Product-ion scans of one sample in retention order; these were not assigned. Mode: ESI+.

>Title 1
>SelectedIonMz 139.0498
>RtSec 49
1) 116.9662 100
2) 84.9572 68
3) 121.0386 65
4) 120.9807 63
5) 108.0114 53
6) 121.0999 42
7) 102.9689 35
8) 98.9518 29
9) 120.8987 11

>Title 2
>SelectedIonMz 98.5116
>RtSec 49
1) 86.0115 100
2) 87.0044 93
3) 88.0216 71
4) 87.1175 22

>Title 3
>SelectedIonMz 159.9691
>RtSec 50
1) 113.9628 100
2) 159.9731 95
3) 84.9620 69
4) 130.9713 62
5) 90.9533 56
6) 132.0885 56
7) 143.9928 48
8) 131.9716 46
9) 142.0979 44
10) 141.9583 43
11) 138.9917 41

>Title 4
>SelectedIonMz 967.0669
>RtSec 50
1) 922.0071 100
2) 122.0776 43
3) 834.7926 39
4) 433.9494 34
5) 357.9425 32
6) 321.1955 31
7) 871.0471 28
8) 922.9950 26
9) 860.9850 25
10) 594.1562 25
11) 689.3721 24
12) 880.4892 24
13) 888.7668 23
14) 537.9108 23
15) 684.8802 23
16) 791.0123 23
17) 565.9526 22
18) 298.9430 21
19) 563.9595 21
20) 825.3367 21
21) 341.9381 20
22) 927.0826 20
23) 226.9058 20
24) 923.9982 20
25) 247.9255 19
26) 677.9560 19
27) 919.8394 19
28) 671.7968 18

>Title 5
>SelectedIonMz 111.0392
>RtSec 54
1) 87.0043 100
2) 97.0291 58
3) 99.0133 48
4) 98.9735 47
5) 88.0252 42
6) 111.0403 39
7) 88.0514 10
8) 79.0243 4

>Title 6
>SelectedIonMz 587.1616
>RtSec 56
1) 587.1593 100
2) 344.0730 54
3) 425.0992 52
4) 463.8188 51
5) 510.7596 51
6) 180.0902 48
7) 263.0615 47
8) 254.0506 43
9) 524.9504 42
10) 345.0656 40
11) 222.9967 39
12) 427.7758 39
13) 447.0661 39
14) 506.1289 39
15) 272.0630 38
16) 423.0810 38
17) 511.0067 38
18) 541.8917 38
19) 344.1578 35
20) 355.1942 34
21) 518.0953 32
22) 435.0759 31
23) 261.0178 30
24) 509.1524 29
25) 381.0656 26
26) 272.1698 21
27) 505.9726 16
28) 105.0444 5

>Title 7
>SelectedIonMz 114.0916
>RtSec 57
1) 114.0936 100
2) 108.5532 18
3) 87.0395 14
4) 95.8033 9

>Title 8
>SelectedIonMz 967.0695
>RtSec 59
1) 922.0013 100
2) 789.9899 77
3) 923.0228 58
4) 720.3766 38
5) 229.9280 34
6) 661.8066 32
7) 565.9387 32
8) 857.1675 31
9) 503.9759 27
10) 828.7087 27
11) 283.9503 25
12) 370.9088 24
13) 545.9392 24
14) 896.5940 23
15) 321.9223 23
16) 322.9254 22
17) 347.0997 20
18) 922.0886 20
19) 642.8535 19
20) 341.9450 18
21) 543.9623 17
22) 838.8343 15
23) 707.6863 14
24) 565.9717 13
25) 677.9611 13
26) 965.4953 10

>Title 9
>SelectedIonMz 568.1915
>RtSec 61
1) 163.0568 100
2) 145.0489 96
3) 325.1058 76
4) 146.0562 47
5) 81.0321 44
6) 127.0358 42
7) 97.0252 39
8) 518.9010 37
9) 538.3942 34
10) 85.0242 32
11) 115.0390 32
12) 298.0358 31
13) 91.0347 28
14) 487.1819 27
15) 366.1537 23
16) 289.0925 22
17) 307.0813 22
18) 326.1161 21
19) 181.0572 20
20) 248.0785 15
21) 327.1112 14
22) 326.2561 11

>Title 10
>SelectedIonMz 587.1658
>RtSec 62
1) 587.1635 100
2) 263.0583 62
3) 325.1066 46
4) 344.0818 34
5) 127.0385 31
6) 507.1223 24
7) 152.0236 23
8) 245.0475 23
9) 349.0318 22
10) 353.0880 21
11) 506.1434 21
12) 515.1537 21
13) 163.0549 20
14) 221.0476 20
15) 165.0644 20
16) 291.0341 20
17) 309.0736 19
18) 191.0360 19
19) 426.1080 18
20) 500.8966 18
21) 180.0875 18
22) 249.0146 18
23) 363.0577 18
24) 272.0659 17
25) 85.0241 17
26) 276.0501 17
27) 425.1077 17
28) 145.0656 16

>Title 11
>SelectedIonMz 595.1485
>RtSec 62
1) 127.0402 100
2) 300.9977 84
3) 514.1255 83
4) 186.9653 81
5) 277.0001 58
6) 352.0764 55
7) 433.0830 55
8) 85.0333 54
9) 210.9714 52
10) 276.0039 49
11) 483.8659 49
12) 433.0942 48
13) 271.0591 47
14) 325.1064 47
15) 163.0540 44
16) 353.0618 44
17) 287.9923 43
18) 147.1152 41
19) 539.0909 41
20) 290.0051 40
21) 543.0768 40
22) 264.9734 40
23) 303.0159 40
24) 332.0192 39
25) 109.0280 38
26) 145.0483 38
27) 174.9703 38
28) 270.0389 38

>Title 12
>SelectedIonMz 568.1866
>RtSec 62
1) 145.0505 100
2) 325.1085 96
3) 163.0595 88
4) 127.0364 65
5) 146.0575 60
6) 487.1543 41
7) 481.8914 33
8) 91.0366 32
9) 86.0372 32
10) 88.0476 31
11) 289.0871 31
12) 488.8593 30
13) 451.8494 29
14) 327.1076 29
15) 542.8962 29
16) 326.1075 28
17) 486.9712 28
18) 491.0859 26
19) 85.0269 26
20) 99.0387 26
21) 103.0410 25
22) 164.0584 25
23) 523.8963 25
24) 109.0218 24
25) 97.0253 23
26) 190.2084 23
27) 514.8785 23
28) 223.0798 22

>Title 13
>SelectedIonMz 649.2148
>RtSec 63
1) 163.0561 100
2) 325.1079 84
3) 85.0300 53
4) 145.0752 48
5) 474.0987 48
6) 359.9908 45
7) 606.1451 44
8) 607.1292 44
9) 293.0599 43
10) 410.9956 42
11) 204.9826 40
12) 617.1429 40
13) 325.1582 39
14) 326.1094 39
15) 587.1691 39
16) 127.0358 38
17) 627.6221 37
18) 83.9807 35
19) 422.0837 33
20) 163.0834 31
21) 220.0055 31
22) 344.0803 31
23) 321.0561 29
24) 614.1293 29
25) 617.6073 29
26) 359.0786 26
27) 284.0005 25
28) 145.0499 24

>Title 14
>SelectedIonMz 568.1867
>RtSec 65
1) 163.0618 100
2) 325.1108 97
3) 85.0268 76
4) 145.0522 45
5) 496.8699 36
6) 97.0233 34
7) 181.0680 34
8) 488.1744 32
9) 444.9086 30
10) 326.1307 26
11) 127.0381 25
12) 353.0173 25
13) 538.9852 25
14) 482.8611 24
15) 525.0692 22
16) 427.1883 21
17) 295.0954 20
18) 81.1127 4
19) 237.8813 4

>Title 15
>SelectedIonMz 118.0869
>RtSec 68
1) 118.0861 100
2) 88.0998 18

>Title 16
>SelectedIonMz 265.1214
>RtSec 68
1) 248.1004 100
2) 116.0155 80
3) 250.2090 53
4) 127.0559 51
5) 162.0221 51
6) 145.0129 42
7) 248.9371 41
8) 132.0677 33
9) 166.1619 33
10) 164.0113 31
11) 164.1004 31
12) 229.1418 31
13) 116.0669 29
14) 247.1869 29
15) 256.1047 29
16) 144.0069 27
17) 214.0111 21
18) 249.0532 20
19) 250.7816 19
20) 154.0821 11
21) 191.8735 4

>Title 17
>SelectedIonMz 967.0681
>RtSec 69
1) 922.0068 100
2) 595.0909 41
3) 229.9792 39
4) 923.0067 39
5) 922.2271 33
6) 565.9006 31
7) 844.9653 31
8) 507.9912 28
9) 512.3871 28
10) 293.9283 25
11) 681.7300 24
12) 791.0055 24
13) 175.9868 22
14) 638.6917 22
15) 565.9526 21
16) 756.7812 20
17) 566.9604 17
18) 925.1089 17
19) 944.3691 17
20) 904.8926 16
21) 841.5998 15
22) 912.3590 14
23) 949.5689 14
24) 912.5391 13
25) 923.3140 13
26) 949.0115 13
27) 797.8805 13
28) 866.2531 13

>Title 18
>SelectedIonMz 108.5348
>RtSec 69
1) 98.5103 100
2) 90.9556 35
3) 97.5154 31
4) 92.0561 24
5) 97.5291 9

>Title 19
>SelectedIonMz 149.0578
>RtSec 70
1) 149.0584 100
2) 105.0342 47
3) 136.6647 5

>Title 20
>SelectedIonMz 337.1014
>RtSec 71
1) 238.9124 100
2) 157.9556 82
3) 262.9644 62

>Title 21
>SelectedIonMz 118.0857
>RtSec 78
1) 118.0867 100
2) 101.8639 3

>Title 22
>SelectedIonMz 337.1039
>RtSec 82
1) 337.1004 100
2) 292.9510 39
3) 152.1021 35
4) 146.8525 35
5) 319.0964 22

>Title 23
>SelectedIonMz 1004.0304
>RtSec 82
1) 943.9926 100
2) 267.1686 30
3) 970.3870 18
4) 519.5261 17
5) 971.5453 15
6) 319.1213 14
7) 720.0028 14
8) 607.1586 13
9) 824.8900 13
10) 913.8007 13
11) 790.0106 13
12) 901.9946 12
13) 667.0021 11
14) 977.1425 11
15) 945.0016 10
16) 972.5742 10
17) 945.4568 10
18) 740.7345 9
19) 219.1307 9
20) 936.8517 8
21) 949.6792 7

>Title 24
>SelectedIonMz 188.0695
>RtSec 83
1) 188.0673 100
2) 146.0612 23
3) 125.9846 21
4) 129.0513 20
5) 162.0062 20
6) 147.0718 19
7) 159.9682 18
8) 116.1483 2

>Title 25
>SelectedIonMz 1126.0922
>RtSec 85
1) 205.0965 100
2) 921.9985 84
3) 188.0708 46
4) 627.8312 39
5) 790.0104 38
6) 536.4171 36
7) 677.9837 31
8) 980.9802 31
9) 1012.0361 28
10) 943.9780 28
11) 1019.3155 24
12) 206.0970 23
13) 479.8294 19
14) 519.5532 18
15) 922.9756 18
16) 967.5527 18
17) 814.7242 16
18) 189.0750 15
19) 585.2438 15
20) 997.9825 15
21) 524.2535 14
22) 944.0211 14
23) 722.2234 13
24) 1109.5970 13
25) 682.1868 12
26) 691.9621 12
27) 1020.2741 8
28) 834.6418 7

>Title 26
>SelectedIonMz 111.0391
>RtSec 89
1) 88.0197 100
2) 97.0272 100
3) 87.0024 93
4) 87.0303 88
5) 99.0139 71

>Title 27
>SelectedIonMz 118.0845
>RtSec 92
1) 118.0864 100
2) 98.7205 30
3) 82.1562 3

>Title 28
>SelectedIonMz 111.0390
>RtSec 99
1) 99.0117 100
2) 87.0031 83
3) 97.0272 51
4) 99.1258 29
5) 87.0228 15

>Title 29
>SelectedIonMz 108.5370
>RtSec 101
1) 98.5118 100
2) 97.5114 62
3) 89.5043 50
4) 100.1935 47
5) 87.0117 46
6) 87.8742 5

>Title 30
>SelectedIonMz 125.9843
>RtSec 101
1) 90.9455 100
2) 124.0311 60
3) 108.9595 46
4) 107.9719 45
5) 89.9435 36

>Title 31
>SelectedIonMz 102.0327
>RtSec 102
1) 99.5324 100
2) 79.0208 53
3) 97.0292 45
4) 98.1977 14
5) 79.5287 4

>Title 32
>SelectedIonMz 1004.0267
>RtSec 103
1) 943.9874 100
2) 945.0068 51
3) 739.3395 42
4) 887.8651 38
5) 891.5592 38
6) 833.8211 34
7) 755.9941 33
8) 604.0621 32
9) 786.7009 30
10) 944.9633 30
11) 235.9229 29
12) 630.8386 28
13) 958.2139 27
14) 875.1342 25
15) 862.6938 24
16) 945.0721 24
17) 544.9920 23
18) 818.9403 23
19) 853.3362 22
20) 460.9890 21
21) 944.1190 19
22) 140.0670 19
23) 902.9385 18
24) 567.0552 17
25) 744.5540 17
26) 922.0100 16
27) 960.9850 16
28) 833.9589 12

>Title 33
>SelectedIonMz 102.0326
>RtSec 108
1) 79.0191 100
2) 88.0240 54

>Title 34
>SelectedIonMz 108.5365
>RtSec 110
1) 87.0034 100
2) 96.0097 96
3) 90.9478 62
4) 87.0507 19
5) 94.8716 19

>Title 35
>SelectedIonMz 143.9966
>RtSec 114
1) 143.9985 100
2) 116.9660 85
3) 81.0428 79
4) 102.0646 73
5) 126.9932 56
6) 84.9618 40

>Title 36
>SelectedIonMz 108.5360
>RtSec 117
1) 91.9474 100
2) 98.5104 82
3) 97.5149 70

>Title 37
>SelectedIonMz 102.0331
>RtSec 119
1) 79.0170 100
2) 88.0192 100
3) 100.0146 97

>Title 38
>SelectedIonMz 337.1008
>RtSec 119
1) 337.1042 100
2) 104.0668 34
3) 319.2851 34
4) 274.9221 30
5) 155.0487 30
6) 317.1751 28
7) 111.0803 28
8) 224.9427 24
9) 213.1922 24
10) 237.2503 23
11) 154.0502 22
12) 173.0641 21
13) 273.1024 20
14) 235.1209 19
15) 280.8405 17
16) 233.7390 14
17) 263.1325 12
18) 261.1691 3

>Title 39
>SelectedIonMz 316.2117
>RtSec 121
1) 316.2149 100
2) 262.9744 46
3) 160.8168 44
4) 105.0302 38
5) 216.1338 29
6) 282.1545 29
7) 270.9743 27
8) 209.0098 19
9) 216.0227 10
10) 238.7775 5

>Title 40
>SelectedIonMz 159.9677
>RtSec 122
1) 149.9816 100
2) 97.9699 91
3) 113.0626 88
4) 84.9619 85
5) 159.9682 80
6) 114.9773 71
7) 114.0880 69
8) 131.9765 69
9) 141.0877 63
10) 95.0441 59
11) 141.9615 59
12) 118.9373 53
13) 142.0267 47
14) 90.9741 16

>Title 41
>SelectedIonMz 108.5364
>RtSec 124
1) 87.0033 100
2) 96.0077 45
3) 97.9241 34

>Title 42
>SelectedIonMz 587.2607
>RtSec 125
1) 587.2562 100
2) 313.1113 73
3) 183.0474 58
4) 315.1222 52
5) 201.0598 46
6) 258.0753 38
7) 203.0294 35
8) 398.0896 34
9) 399.0063 34
10) 450.1897 34
11) 186.0288 34
12) 221.0448 34
13) 462.0909 34
14) 149.1622 33
15) 310.1021 33
16) 483.1798 33
17) 261.0500 32
18) 416.1341 32
19) 276.1686 32
20) 184.0321 31
21) 450.6894 31
22) 329.1195 31
23) 453.1563 31
24) 458.2019 30
25) 286.1039 30
26) 391.1001 30
27) 584.7586 30
28) 189.1189 29

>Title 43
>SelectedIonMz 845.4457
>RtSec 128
1) 297.1402 100
2) 275.1598 29
3) 298.1467 17
4) 571.2941 16
5) 274.0128 13
6) 471.9458 13
7) 842.6328 12
8) 343.0193 11
9) 257.1411 11
10) 401.1096 11
11) 269.0697 10
12) 298.1732 10
13) 372.0659 10
14) 299.9333 9
15) 605.2060 9
16) 588.2745 9
17) 277.1744 8
18) 808.0120 8
19) 188.0624 8
20) 279.1238 8
21) 297.0998 8
22) 469.1902 8
23) 587.2465 8
24) 587.2783 8
25) 416.0367 8
26) 567.2778 8
27) 183.0340 7
28) 500.1319 7

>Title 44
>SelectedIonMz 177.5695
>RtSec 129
1) 166.0585 100
2) 113.9691 58
3) 141.0900 52
4) 167.0627 50
5) 175.0646 50
6) 89.9417 47
7) 128.9542 46
8) 141.9579 38
9) 135.9661 35
10) 83.0886 33
11) 119.0499 33
12) 143.1304 32
13) 158.9591 32
14) 134.9574 12
15) 146.9513 5

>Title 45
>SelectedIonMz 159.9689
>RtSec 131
1) 159.9716 100
2) 143.1057 58
3) 141.9628 55
4) 97.9681 52
5) 144.1908 48
6) 149.9865 45
7) 125.9824 45
8) 142.0978 45
9) 130.9645 38

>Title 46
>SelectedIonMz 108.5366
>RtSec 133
1) 87.0080 100
2) 105.0119 74
3) 92.0333 48
4) 100.0464 46
5) 100.1319 46

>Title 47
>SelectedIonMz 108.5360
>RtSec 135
1) 98.5116 100
2) 97.5174 29
3) 87.0006 24
4) 98.8055 14

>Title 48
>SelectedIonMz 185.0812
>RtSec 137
1) 185.0779 100
2) 125.0616 52
3) 154.0682 51
4) 167.0039 51
5) 162.0054 47
6) 153.0514 46
7) 125.9852 45
8) 150.9572 44
9) 143.9619 43
10) 168.0253 43
11) 84.9584 41
12) 133.0568 34
13) 159.9711 33
14) 154.8484 22
15) 155.1874 18
16) 159.2027 5

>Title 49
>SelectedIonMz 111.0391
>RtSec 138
1) 87.0026 100
2) 96.0101 63
3) 98.0070 60
4) 99.0127 54
5) 100.0306 41
6) 97.0313 38
7) 88.0292 34

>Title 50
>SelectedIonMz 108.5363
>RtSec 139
1) 87.0069 100
2) 96.0098 69

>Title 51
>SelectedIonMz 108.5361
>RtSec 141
1) 98.5122 100
2) 87.0034 68
3) 96.0079 34
4) 97.5136 33
5) 96.6068 33
6) 106.5249 31
7) 90.9477 23
8) 100.2256 16
9) 98.6674 13
10) 105.8101 10

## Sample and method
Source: Homo sapiens
Acquired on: maXis
Study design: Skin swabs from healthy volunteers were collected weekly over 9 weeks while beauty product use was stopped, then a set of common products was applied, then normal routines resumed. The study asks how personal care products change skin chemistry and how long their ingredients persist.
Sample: clinical group: healthy; method: C18 positive ESI, maXis Q-TOF; time: week 9; treatment: personal products resumed; material: skin swab, Armpit
Dataset: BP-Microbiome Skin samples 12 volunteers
